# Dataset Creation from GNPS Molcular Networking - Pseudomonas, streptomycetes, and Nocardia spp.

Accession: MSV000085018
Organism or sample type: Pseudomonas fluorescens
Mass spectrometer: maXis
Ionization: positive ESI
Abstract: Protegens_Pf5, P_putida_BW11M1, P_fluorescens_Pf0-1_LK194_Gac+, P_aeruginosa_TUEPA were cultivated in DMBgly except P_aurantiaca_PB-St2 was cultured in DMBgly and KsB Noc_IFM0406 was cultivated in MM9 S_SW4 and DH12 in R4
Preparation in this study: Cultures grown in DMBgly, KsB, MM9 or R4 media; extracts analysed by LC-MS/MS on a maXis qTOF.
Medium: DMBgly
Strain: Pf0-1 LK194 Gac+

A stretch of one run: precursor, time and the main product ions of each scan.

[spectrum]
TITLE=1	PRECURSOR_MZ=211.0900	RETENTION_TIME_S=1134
      M/Z       int
-------------------
  167.061        32
  169.076       226
  170.080        29
  185.071        22
  192.069        28
  193.076       510
  194.080        83
  211.087      1000

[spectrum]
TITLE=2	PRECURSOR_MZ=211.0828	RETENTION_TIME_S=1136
      M/Z       int
-------------------
  167.061        32
  169.076       224
  170.080        29
  185.071        21
  192.068        26
  193.076       485
  194.080        78
  211.087      1000

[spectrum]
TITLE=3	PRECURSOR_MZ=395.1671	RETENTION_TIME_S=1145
      M/Z       int
-------------------
  146.062        28
  188.072        28
  209.076        50
  211.088        34
  241.067        66
  254.075       403
  255.079       100
  259.168        57
  294.278        37
  297.129       592
  298.133       152
  299.135        45
  310.139        68
  311.138        43
  343.060        45
  353.192       672
  354.199       309
  355.203        92
  395.168      1000

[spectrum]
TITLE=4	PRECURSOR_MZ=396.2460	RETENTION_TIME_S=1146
      M/Z       int
-------------------
  206.088        77
  209.080        63
  241.066        92
  254.075       744
  255.078       147
  297.130      1000
  298.134       199
  299.125        66
  310.136       166
  353.192       878
  354.199       634
  355.203       133
  396.248        61

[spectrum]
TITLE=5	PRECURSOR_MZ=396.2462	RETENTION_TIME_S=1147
      M/Z       int
-------------------
  209.078        48
  226.217        79
  241.069        54
  254.075       585
  255.079       106
  297.130       704
  298.134       240
  310.137       129
  353.192      1000
  354.198       531
  355.202       125
  396.246        45

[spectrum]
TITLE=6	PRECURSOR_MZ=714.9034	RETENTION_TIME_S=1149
      M/Z       int
-------------------
   86.096       232
  219.134       115
  242.150        58
  244.093       330
  256.228      1000
  257.231       152
  284.222       917
  285.227       204
  311.171        80
  348.159        80
  357.177       183
  366.170       191
  371.240       214
  399.249       167
  416.276       115
  417.279        61
  470.261        65
  479.253        91
  527.307       170
  528.311        60
  530.266        48
  548.275        89
  612.396        46
  640.393       181
  641.398        56
  658.323        53
  676.334        89
  677.332        46

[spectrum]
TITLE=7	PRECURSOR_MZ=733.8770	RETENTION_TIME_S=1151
      M/Z       int
-------------------
   86.096       120
  227.199       110
  244.094        82
  256.227      1000
  257.231       125
  284.223       401
  285.226       113
  357.175       122
  390.273       141
  395.168       109
  421.231        64
  502.758        87
  527.307        80
  534.758       143
  563.505       234
  575.504        88
  591.533       187
  592.270        54
  592.539       143
  593.539        59
  640.391        53
  643.444        89
  701.878       498
  702.382       311
  702.884       245
  703.380        74
  704.889        80
  733.879       841

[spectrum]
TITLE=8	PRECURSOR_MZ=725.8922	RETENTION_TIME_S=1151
      M/Z       int
-------------------
   86.097       168
  244.093       252
  245.096        42
  256.227      1000
  257.231       197
  284.223       752
  285.227       109
  357.177        72
  366.169        88
  376.293        91
  388.154        74
  399.249        88
  416.276        77
  421.233        44
  527.309       171
  528.311        50
  570.258        76
  640.392       130
  698.315       129

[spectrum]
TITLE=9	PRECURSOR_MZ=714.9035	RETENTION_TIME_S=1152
      M/Z       int
-------------------
   86.096       314
  219.134        94
  244.093       278
  256.228      1000
  257.231       158
  284.222       939
  285.226       160
  311.171        67
  348.159        96
  357.177       212
  366.170       179
  371.241       118
  399.249       143
  416.276       127
  470.263        80
  479.254       104
  527.308       270
  528.311        77
  530.264        50
  548.276       116
  640.393       230
  641.396        80
  658.324        46
  676.336       124

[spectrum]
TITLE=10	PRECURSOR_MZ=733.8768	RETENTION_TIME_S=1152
      M/Z       int
-------------------
   86.096        97
  244.092        51
  256.228       370
  257.231        53
  284.222       296
  285.226        54
  390.273        46
  421.232        47
  502.759        59
  503.260        35
  527.310        67
  534.757       102
  535.262        42
  535.763        36
  563.506        53
  591.534       106
  592.271        84
  592.540        49
  640.391        61
  677.836        36
  698.319        37
  701.881       451
  702.382       304
  702.884       122
  703.384        63
  704.889        49
  724.875        34
  733.880      1000

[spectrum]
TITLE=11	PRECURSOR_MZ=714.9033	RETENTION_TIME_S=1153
      M/Z       int
-------------------
   86.097       332
  219.134        94
  244.093       322
  256.228      1000
  257.231       185
  261.128        41
  284.222       940
  285.226       179
  311.172        71
  348.159       117
  357.177       185
  366.170       186
  371.242        88
  399.250       158
  416.277       135
  470.262        81
  479.254       118
  527.309       286
  528.312        79
  530.266        56
  548.276       140
  549.280        42
  612.398        46
  640.393       245
  641.396        80
  658.325        60
  676.335       143
  677.339        46

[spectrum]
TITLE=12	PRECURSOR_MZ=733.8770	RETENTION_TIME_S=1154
      M/Z       int
-------------------
   86.096        83
  244.092        44
  256.228       375
  257.231        93
  284.223       226
  285.226        36
  390.275        34
  399.248        32
  421.231        47
  502.760        37
  503.262        49
  527.309        47
  534.759       132
  563.504        41
  565.260        40
  575.506        44
  591.534        78
  592.271        31
  592.540        40
  592.771        42
  640.392        55
  677.339        37
  701.881       411
  702.381       347
  702.884       157
  703.383        51
  705.391        46
  733.880      1000

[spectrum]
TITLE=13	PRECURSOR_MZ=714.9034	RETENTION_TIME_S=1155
      M/Z       int
-------------------
   86.096       334
  219.135        74
  242.151        43
  244.093       305
  256.228      1000
  257.231       179
  284.222       948
  285.226       185
  311.172        69
  312.157        44
  348.159       103
  357.177       208
  358.162        41
  366.170       195
  371.242        41
  399.250       174
  416.277       137
  470.261        70
  479.254        98
  527.308       274
  528.311        81
  530.266        52
  548.276       130
  640.392       237
  641.395        74
  658.324        46
  676.335       111
  677.336        44

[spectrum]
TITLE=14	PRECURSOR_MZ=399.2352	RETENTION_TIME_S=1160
      M/Z       int
-------------------
  130.066        25
  146.058        38
  156.080        24
  183.098        50
  211.088        28
  211.101        23
  226.217        40
  239.126       562
  240.127        72
  247.121        42
  254.248        33
  255.091        25
  303.147        26
  308.298        73
  309.298        66
  333.251        29
  399.235      1000

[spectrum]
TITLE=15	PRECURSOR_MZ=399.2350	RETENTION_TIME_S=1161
      M/Z       int
-------------------
   95.085        28
  130.065        48
  183.100        64
  185.069        40
  188.071        36
  189.114        32
  211.092        36
  239.126       625
  240.129        67
  241.095        27
  252.230        26
  271.120        31
  308.295       162
  309.299       102
  310.255        31
  373.110        29
  399.236      1000

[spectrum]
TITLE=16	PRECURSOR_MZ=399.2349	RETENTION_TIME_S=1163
      M/Z       int
-------------------
   71.086        29
   83.086        26
  120.043        37
  183.098        70
  185.071        55
  188.068        32
  189.115        31
  196.098        22
  211.084        24
  238.087        27
  239.084        29
  239.126       536
  240.128        87
  245.070        22
  252.232        40
  254.249        43
  277.097        24
  285.136        33
  289.132        24
  308.295       243
  309.299       108
  310.254        32
  310.304        24
  313.205        38
  359.876        35
  399.236      1000

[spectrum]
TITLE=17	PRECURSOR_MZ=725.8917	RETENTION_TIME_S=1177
      M/Z       int
-------------------
   86.097       373
  201.123        90
  219.134        83
  244.094       188
  256.227      1000
  257.231       133
  284.223       640
  285.226       140
  332.219        99
  399.248        85
  416.276        63
  421.231        46
  527.307       100
  640.391        50
  723.490       132

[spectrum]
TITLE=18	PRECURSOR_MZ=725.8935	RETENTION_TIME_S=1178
      M/Z       int
-------------------
   86.097       450
  201.124        67
  219.134       105
  244.093       210
  256.228      1000
  257.230       192
  284.222       700
  285.226       138
  332.219        81
  399.247        99
  527.309        94
  536.307        45
  640.391        48
  664.362        57
  723.484       102

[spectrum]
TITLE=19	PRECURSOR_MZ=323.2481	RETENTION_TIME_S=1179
      M/Z       int
-------------------
   84.960        15
   89.060        15
   97.100        17
   98.984       365
  226.215        28
  306.103        16
  323.249      1000

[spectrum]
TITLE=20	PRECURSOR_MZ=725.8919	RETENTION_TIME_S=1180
      M/Z       int
-------------------
   86.096       367
  201.125        76
  219.135       158
  238.217        63
  244.094       172
  256.228      1000
  257.232       182
  284.222       555
  285.226       105
  332.218        97
  357.178        65
  399.252        77
  527.306        62
  664.366        48
  723.491        96

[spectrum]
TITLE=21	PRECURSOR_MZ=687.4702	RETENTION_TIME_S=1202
      M/Z       int
-------------------
  213.117        96
  237.117       102
  255.127       215
  273.138       129
  297.138        91
  315.148      1000
  316.152       173
  333.159       508
  334.163        69
  369.268        86
  429.290        68

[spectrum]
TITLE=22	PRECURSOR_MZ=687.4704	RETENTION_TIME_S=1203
      M/Z       int
-------------------
  213.117        86
  237.116        97
  255.127       182
  273.138       129
  297.138        88
  315.148      1000
  316.152       158
  333.159       499
  334.162        74
  369.269        77
  429.289        60

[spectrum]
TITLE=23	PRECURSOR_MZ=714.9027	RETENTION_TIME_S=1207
      M/Z       int
-------------------
   86.096       351
  201.124       126
  219.134       366
  242.152        41
  244.093       316
  256.227      1000
  257.230       190
  284.222       945
  285.225       173
  332.217       109
  345.124        61
  357.177       150
  358.163        47
  383.203        42
  399.250       156
  400.253        52
  416.276       120
  437.194        73
  458.207        73
  470.262        48
  479.255        58
  527.309       263
  528.313        65
  530.264        43
  548.276       105
  640.391       193
  641.394        85
  676.335       112

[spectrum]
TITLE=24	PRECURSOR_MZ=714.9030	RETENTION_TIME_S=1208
      M/Z       int
-------------------
   86.096       361
  201.123       119
  219.134       353
  220.138        48
  229.119        40
  242.150        46
  244.093       284
  256.227      1000
  257.231       157
  284.222       806
  285.226       141
  332.218       124
  345.124        47
  357.178       177
  399.248       150
  416.276       114
  417.180        59
  437.195        44
  458.208        72
  470.260        70
  479.253        67
  527.307       230
  528.312        70
  548.275        96
  640.392       202
  641.396        61
  658.323        41
  676.334        86

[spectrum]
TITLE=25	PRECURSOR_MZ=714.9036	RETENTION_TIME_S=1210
      M/Z       int
-------------------
   86.097       417
  201.124       121
  219.134       358
  220.138        51
  244.093       295
  256.227       975
  257.231       157
  284.222      1000
  285.226       150
  312.157        48
  332.219       116
  345.123        43
  357.177       170
  399.170        42
  399.249       158
  400.251        43
  416.275       113
  417.180        60
  435.192        51
  437.194        40
  458.207        73
  470.260        70
  527.308       241
  528.311        64
  548.276        68
  640.392       176
  641.393        72
  676.333        91

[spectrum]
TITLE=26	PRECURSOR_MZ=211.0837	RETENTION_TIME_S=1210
      M/Z       int
-------------------
  167.061        28
  169.076       214
  170.079        30
  185.071        23
  192.069        25
  193.076       480
  194.080        79
  211.087      1000

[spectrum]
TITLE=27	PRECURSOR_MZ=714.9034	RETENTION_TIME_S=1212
      M/Z       int
-------------------
   86.097       429
  201.124       109
  219.135       362
  220.138        43
  242.149        46
  244.093       255
  256.227      1000
  257.231       177
  284.222       968
  285.226       155
  332.219       143
  345.121        44
  357.177       168
  358.161        43
  399.250       133
  416.276       134
  417.180        51
  458.207        76
  470.261        65
  479.254        69
  527.309       195
  528.312        69
  530.266        42
  548.275        97
  640.393       196
  641.397        68
  658.324        41
  676.334        98

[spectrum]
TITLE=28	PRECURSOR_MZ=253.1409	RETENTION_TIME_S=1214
      M/Z       int
-------------------
   98.974        46
  181.076       182
  209.072       426
  210.073        42
  211.086        72
  227.082      1000
  228.086       135
  237.066        41

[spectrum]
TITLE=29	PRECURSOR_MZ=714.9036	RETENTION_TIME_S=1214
      M/Z       int
-------------------
   86.096       349
  201.124       140
  219.134       400
  242.151        53
  244.093       225
  256.227       948
  257.231       183
  284.222      1000
  285.226       169
  313.149        84
  331.160       186
  332.163        73
  332.219       149
  333.158        47
  347.139        91
  357.177       154
  399.250       150
  416.277       118
  458.208        80
  470.260        66
  479.253        53
  527.308       258
  528.311        87
  548.275        90
  640.393       227
  641.395        64
  658.324        50
  676.335       122

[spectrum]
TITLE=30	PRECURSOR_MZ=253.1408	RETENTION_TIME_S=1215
      M/Z       int
-------------------
  181.077       221
  209.071       421
  211.085        59
  227.082      1000
  228.086        75
  228.098        62
  245.105        61
